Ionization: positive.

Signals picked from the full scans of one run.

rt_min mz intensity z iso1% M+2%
17.24 186.146 2.1e1 - - -
17.24 476.422 1.6e1 - - -
17.25 628.586 7.2e1 - - -
17.25 617.574 7.1e1 - - -
17.25 508.487 6.7e1 - - -
17.25 629.567 5.6e1 - - -
17.25 730.714 5.1e1 - - -
17.25 639.664 4.8e1 - - -
17.25 406.334 4.3e1 - - -
17.25 516.444 3.2e1 - - -
17.26 579.556 8.8e1 - - -
17.26 674.650 8.8e1 - - -
17.26 665.671 6.3e1 - - -
17.26 509.482 3.9e1 - - -
17.26 802.787 3.6e1 - - -
17.26 707.503 3.3e1 - - -
17.26 530.839 2.8e1 - - -
17.26 103.957 2.3e1 - - -
17.27 510.497 7.7e1 1 51 -
17.27 549.516 6.5e1 - - -
17.27 691.691 6.0e1 - - -
17.27 732.736 4.4e1 - - -
17.27 518.467 4.1e1 - - -
17.27 571.509 4.0e1 - - -
17.27 488.378 3.9e1 - - -
17.27 726.699 3.3e1 - - -
17.27 673.887 3.2e1 - - -
17.27 938.768 3.1e1 - - -
17.27 735.780 1.8e1 - - -
17.27 442.316 1.7e1 - - -
17.28 443.333 8.9e1 - - -
17.28 652.661 8.4e1 - - -
17.28 635.620 8.2e1 - - -
17.28 688.666 8.2e1 - - -
17.28 614.559 8.0e1 - - -
17.28 546.497 7.7e1 - - -
17.28 642.594 7.7e1 - - -
17.28 551.532 7.2e1 - - -
17.28 553.551 6.9e1 - - -
17.28 537.517 6.0e1 - - -
17.28 684.642 5.6e1 - - -
17.28 683.629 4.2e1 - - -
17.28 838.818 3.9e1 - - -
17.28 667.701 3.9e1 - - -
17.28 685.217 2.7e1 - - -
17.28 877.837 2.3e1 - - -
17.28 462.399 1.8e1 - - -
17.28 625.642 6.0e1 - - -
17.28 599.533 4.4e1 - - -
17.28 809.851 2.6e1 - - -
17.28 385.291 2.4e1 - - -
17.29 569.575 4.9e1 - - -
17.29 627.545 4.5e1 - - -
17.29 575.413 4.4e1 - - -
17.29 339.344 3.0e1 - - -
17.29 149.932 2.0e1 - - -
17.30 531.390 6.4e1 - - -
17.30 702.680 6.4e1 - - -
17.30 611.622 6.0e1 - - -
17.30 613.547 5.5e1 - - -
17.30 693.686 4.7e1 - - -
17.30 528.537 3.5e1 - - -
17.30 684.209 3.5e1 - - -
17.30 938.751 2.4e1 - - -
17.30 774.785 2.0e1 - - -
17.30 700.222 1.8e1 - - -
17.30 818.773 1.7e1 - - -
17.31 633.601 6.7e1 - - -
17.31 643.584 6.1e1 - - -
17.31 496.479 5.8e1 - - -
17.31 506.469 5.4e1 - - -
17.31 355.283 5.1e1 - - -
17.31 653.671 4.6e1 - - -
17.31 718.717 4.6e1 - - -
17.31 544.489 4.1e1 - - -
17.31 504.453 3.2e1 - - -
17.31 809.873 2.9e1 - - -
17.31 491.424 2.3e1 - - -
17.31 452.400 2.2e1 - - -
17.32 658.626 8.5e1 - - -
17.32 422.340 7.8e1 - - -
17.32 547.494 5.2e1 - - -
17.32 572.511 5.1e1 - - -
17.32 498.497 4.4e1 - - -
17.32 730.708 4.4e1 - - -
17.32 712.661 3.8e1 - - -
17.32 521.487 3.7e1 - - -
17.32 507.473 3.3e1 - - -
17.32 527.545 3.0e1 - - -
17.32 326.878 2.8e1 - - -
17.32 773.795 2.4e1 - - -
17.32 527.410 2.0e1 - - -
17.32 471.328 1.7e1 - - -
17.33 607.592 8.7e1 - - -
17.33 692.699 7.6e1 - - -
17.33 563.529 6.7e1 - - -
17.33 539.543 6.1e1 - - -
17.33 508.483 6.0e1 - - -
17.33 541.551 4.9e1 - - -
17.33 570.606 4.9e1 - - -
17.33 599.521 4.7e1 - - -
17.33 573.509 4.6e1 - - -
17.33 509.472 4.0e1 - - -
17.33 357.258 1.8e1 - - -
17.33 651.649 6.3e1 - - -
17.33 355.286 5.8e1 - - -
17.33 601.530 5.2e1 - - -
17.33 726.685 3.8e1 - - -
17.33 533.483 3.7e1 - - -
17.33 514.532 3.3e1 - - -
17.33 748.734 3.2e1 - - -
17.33 217.103 2.0e1 - - -
17.34 674.659 8.8e1 - - -
17.34 672.638 8.3e1 - - -
17.34 520.483 6.7e1 - - -
17.34 615.562 5.8e1 - - -
17.34 539.534 5.8e1 - - -
17.34 838.829 4.9e1 - - -
17.34 569.585 4.6e1 - - -
17.34 713.662 2.3e1 - - -
17.35 678.689 8.3e1 - - -
17.35 577.543 8.0e1 - - -
17.35 716.694 6.0e1 - - -
17.35 659.625 5.9e1 - - -
17.35 555.564 5.1e1 - - -
17.35 494.469 4.9e1 - - -
17.35 677.675 4.8e1 - - -
17.35 492.456 3.9e1 - - -
17.35 530.833 2.8e1 - - -
17.35 385.296 2.2e1 - - -
17.35 102.088 2.1e1 - - -
17.36 510.504 7.8e1 - - -
17.36 583.585 6.2e1 - - -
17.36 670.623 6.0e1 - - -
17.36 698.649 5.3e1 - - -
17.36 732.730 3.6e1 - - -
17.36 741.862 3.1e1 - - -
17.36 557.482 3.0e1 - - -
17.36 502.435 2.6e1 - - -
17.36 575.398 2.4e1 - - -
17.37 567.554 8.7e1 - - -
17.37 591.563 8.3e1 - - -
17.37 399.312 7.1e1 - - -
17.37 508.493 6.2e1 - - -
17.37 665.659 5.7e1 - - -
17.37 558.487 5.2e1 - - -
17.37 525.517 5.1e1 - - -
17.37 685.636 4.0e1 - - -
17.37 758.757 3.2e1 - - -
17.38 647.623 7.4e1 - - -
17.38 589.537 6.5e1 - - -
17.38 702.862 6.4e1 - - -
17.38 906.816 3.6e1 - - -
17.38 514.525 3.5e1 - - -
17.38 401.945 3.4e1 - - -
17.38 809.841 2.2e1 - - -
17.38 865.613 2.0e1 - - -
17.38 454.436 2.0e1 - - -
17.38 737.561 1.7e1 - - -
17.39 676.663 9.0e1 - - -
17.39 686.649 7.3e1 - - -
17.39 700.672 6.2e1 - - -
17.39 629.574 5.7e1 - - -
17.39 584.611 5.0e1 - - -
17.39 974.801 2.4e1 - - -
17.39 352.356 8.9e1 - - -
17.39 595.591 8.8e1 - - -
17.39 642.589 7.3e1 1 64 -
17.39 645.606 6.4e1 - - -
17.39 575.529 6.1e1 - - -
17.39 763.527 4.4e1 - - -
17.39 537.911 4.1e1 - - -
17.39 821.610 2.7e1 - - -
17.39 339.345 2.6e1 - - -
17.39 423.352 2.2e1 - - -
17.39 752.694 2.0e1 - - -
17.39 515.435 1.9e1 - - -
17.39 197.979 1.8e1 - - -
17.40 546.494 7.4e1 - - -
17.40 146.982 4.8e1 - - -
17.40 598.631 4.5e1 - - -
17.40 639.677 3.4e1 - - -
17.40 673.879 3.1e1 - - -
17.40 339.350 2.4e1 - - -
17.40 796.768 1.8e1 - - -
17.41 566.887 8.2e1 - - -
17.41 770.842 7.6e1 - - -
17.41 614.551 7.1e1 - - -
17.41 637.640 6.1e1 - - -
17.41 518.468 5.0e1 - - -
17.41 498.502 4.7e1 - - -
17.41 513.528 2.7e1 - - -
17.41 147.935 2.1e1 - - -
17.42 577.551 7.3e1 - - -
17.42 651.651 6.2e1 - - -
17.42 508.484 5.7e1 - - -
17.42 666.827 2.5e1 - - -
17.43 696.656 5.1e1 - - -
17.43 655.593 4.1e1 - - -
17.43 533.483 3.8e1 - - -
17.43 519.459 3.2e1 - - -
17.43 103.957 2.9e1 - - -
17.43 186.147 2.7e1 - - -
17.43 393.297 2.4e1 - - -
17.43 476.418 2.0e1 - - -
17.44 574.528 9.0e1 - - -
17.44 634.881 6.8e1 - - -
17.44 704.695 6.7e1 - - -
17.44 728.703 5.3e1 - - -
17.44 722.736 3.9e1 - - -
17.44 401.937 3.4e1 - - -
17.44 938.764 2.8e1 - - -
17.44 498.902 8.6e1 - - -
17.44 666.680 8.3e1 - - -
17.44 684.625 6.1e1 - - -
17.44 443.329 6.1e1 - - -
17.44 673.628 5.2e1 - - -
17.44 528.537 4.7e1 - - -
17.44 627.561 4.3e1 - - -
17.44 605.892 3.7e1 - - -
17.44 669.603 3.4e1 - - -
17.44 450.396 2.7e1 - - -
17.44 186.143 2.4e1 - - -
17.44 357.269 1.6e1 - - -
17.45 534.496 8.7e1 - - -
17.45 645.616 5.7e1 - - -
17.45 541.543 4.9e1 - - -
17.45 573.503 4.9e1 - - -
17.45 742.474 2.3e1 - - -
17.45 569.466 1.8e1 - - -
17.46 628.573 7.4e1 - - -
17.46 617.565 7.1e1 - - -
17.46 642.596 6.3e1 - - -
17.46 549.517 6.1e1 - - -
17.46 698.660 5.4e1 - - -
17.46 523.492 5.0e1 - - -
17.46 716.707 4.9e1 - - -
17.46 482.469 3.9e1 - - -
17.46 521.484 3.8e1 - - -
17.46 754.700 2.0e1 - - -
17.47 577.543 7.2e1 - - -
17.47 510.499 7.0e1 - - -
17.47 677.661 5.5e1 - - -
17.47 714.675 5.4e1 - - -
17.47 673.891 3.4e1 - - -
17.47 742.504 3.1e1 - - -
17.47 513.515 2.7e1 - - -
17.47 773.782 2.6e1 - - -
17.47 481.454 2.5e1 - - -
17.47 503.423 1.7e1 - - -
17.48 619.588 7.6e1 - - -
17.48 553.553 7.2e1 - - -
17.48 546.498 5.9e1 - - -
17.48 584.602 5.7e1 - - -
17.48 572.517 5.7e1 - - -
17.48 654.588 5.0e1 - - -
17.48 486.492 2.5e1 - - -
17.48 472.486 2.4e1 - - -
17.48 651.544 2.2e1 - - -
17.49 614.561 8.7e1 - - -
17.49 658.621 8.3e1 - - -
17.49 480.451 3.8e1 - - -
17.49 742.726 3.1e1 - - -
17.49 500.517 2.4e1 - - -
17.49 452.431 2.3e1 - - -
17.50 581.580 8.7e1 - - -
17.50 645.598 6.6e1 - - -
17.50 686.659 6.4e1 - - -
17.50 532.481 5.5e1 - - -
17.50 498.493 4.9e1 - - -
17.50 691.682 4.3e1 - - -
17.50 355.289 2.6e1 - - -
17.50 560.516 8.3e1 - - -
17.50 577.552 7.7e1 - - -
17.50 631.593 6.6e1 - - -
17.50 539.525 5.9e1 - - -
17.50 561.515 5.7e1 - - -
17.50 615.548 5.3e1 - - -
17.50 541.550 4.8e1 - - -
17.50 693.703 4.3e1 - - -
17.50 547.502 4.0e1 - - -
17.50 457.344 2.3e1 - - -
17.50 304.968 1.8e1 - - -
17.51 522.498 7.8e1 - - -
17.51 629.572 5.4e1 - - -
17.51 732.736 4.7e1 - - -
17.51 406.332 3.4e1 - - -
17.51 470.465 2.8e1 - - -
17.51 695.717 2.5e1 - - -
17.51 1110.776 1.9e1 - - -
17.52 603.557 7.8e1 - - -
17.52 496.480 5.1e1 - - -
17.52 518.468 5.0e1 - - -
17.52 573.513 4.8e1 - - -
17.52 569.584 4.7e1 - - -
17.52 544.488 4.2e1 - - -
17.52 585.607 2.7e1 - - -
17.52 722.773 2.3e1 - - -
17.52 147.933 1.9e1 - - -
17.52 471.340 1.9e1 - - -
17.53 623.620 8.8e1 - - -
17.53 688.671 8.3e1 - - -
17.53 672.630 7.6e1 1 51 -
17.53 661.639 6.4e1 - - -
17.53 338.342 6.1e1 - - -
17.53 718.702 6.0e1 - - -
17.53 697.645 2.7e1 - - -
17.53 488.418 2.0e1 - - -
17.53 136.021 2.0e1 - - -
17.54 520.485 6.4e1 - - -
17.54 494.462 4.7e1 - - -
17.54 504.449 3.2e1 - - -
17.54 530.464 2.5e1 - - -
17.54 476.418 2.3e1 - - -
17.54 197.976 1.9e1 - - -
17.55 642.585 6.7e1 - - -
17.55 558.497 5.7e1 - - -
17.55 675.659 5.2e1 - - -
17.55 700.671 5.2e1 - - -
17.55 666.824 2.8e1 - - -
17.55 149.932 1.9e1 - - -
17.55 619.597 7.9e1 - - -
17.55 553.542 6.9e1 - - -
17.55 656.614 6.5e1 - - -
17.55 641.583 4.8e1 - - -
17.55 691.688 4.2e1 - - -
17.55 537.905 3.4e1 - - -
17.55 456.453 2.0e1 - - -
17.56 613.531 6.0e1 - - -
17.56 508.478 6.0e1 - - -
17.56 555.566 5.5e1 - - -
17.56 514.527 3.1e1 - - -
17.56 766.727 2.8e1 - - -
17.56 464.419 2.7e1 - - -
17.56 938.761 2.5e1 - - -
17.57 539.532 6.7e1 - - -
17.57 600.543 6.1e1 - - -
17.57 684.643 6.1e1 - - -
17.57 508.487 5.8e1 - - -
17.57 498.504 4.7e1 - - -
17.57 525.507 4.2e1 - - -
17.57 573.522 4.0e1 - - -
17.57 528.543 3.4e1 - - -
17.57 722.642 3.0e1 - - -
17.57 682.610 2.8e1 - - -
17.57 666.583 2.6e1 - - -
17.57 756.726 2.5e1 - - -
17.58 558.503 4.6e1 - - -
17.58 406.334 4.6e1 - - -
17.58 712.677 4.2e1 - - -
17.58 556.581 4.1e1 - - -
17.58 671.623 4.1e1 - - -
17.58 401.939 3.1e1 - - -
17.58 493.449 2.7e1 - - -
17.59 663.648 5.7e1 - - -
17.59 686.660 5.7e1 - - -
17.59 523.495 4.5e1 - - -
17.59 708.513 2.1e1 - - -
17.60 171.185 8.2e1 - - -
17.60 146.980 6.9e1 - - -
17.60 734.778 6.0e1 - - -
17.60 680.677 5.6e1 - - -
17.60 717.683 3.3e1 - - -
17.60 490.430 2.6e1 - - -
17.60 495.465 2.2e1 - - -
17.60 713.646 2.2e1 - - -
17.60 294.941 2.1e1 - - -
17.61 583.597 4.7e1 - - -
17.61 100.111 4.3e1 - - -
17.61 585.505 4.2e1 - - -
17.61 326.881 3.6e1 - - -
17.61 611.521 3.1e1 - - -
17.61 313.228 2.2e1 - - -
17.61 533.469 2.9e1 - - -
17.61 598.825 2.2e1 - - -
17.62 647.632 5.8e1 - - -
17.62 469.929 5.7e1 - - -
17.62 1142.706 3.1e1 - - -
17.62 773.793 2.6e1 - - -
17.63 651.658 5.5e1 - - -
17.63 706.705 5.2e1 - - -
17.63 413.271 4.5e1 - - -
17.63 938.772 4.4e1 - - -
17.63 870.779 4.3e1 - - -
17.63 537.907 3.9e1 - - -
17.63 611.636 3.9e1 - - -
17.64 673.877 5.9e1 - - -
17.64 702.665 5.2e1 1 68 -
17.64 605.896 4.3e1 - - -
17.64 669.610 2.9e1 - - -
17.65 626.649 3.8e1 - - -
17.65 525.527 3.6e1 - - -
17.65 598.521 3.4e1 - - -
17.65 294.937 2.4e1 - - -
17.65 1414.653 1.7e1 - - -
17.66 1110.792 8.0e1 1 28 -
17.66 539.538 4.9e1 - - -
17.66 741.873 4.9e1 - - -
17.66 1382.752 4.2e1 - - -
17.66 639.657 3.7e1 - - -
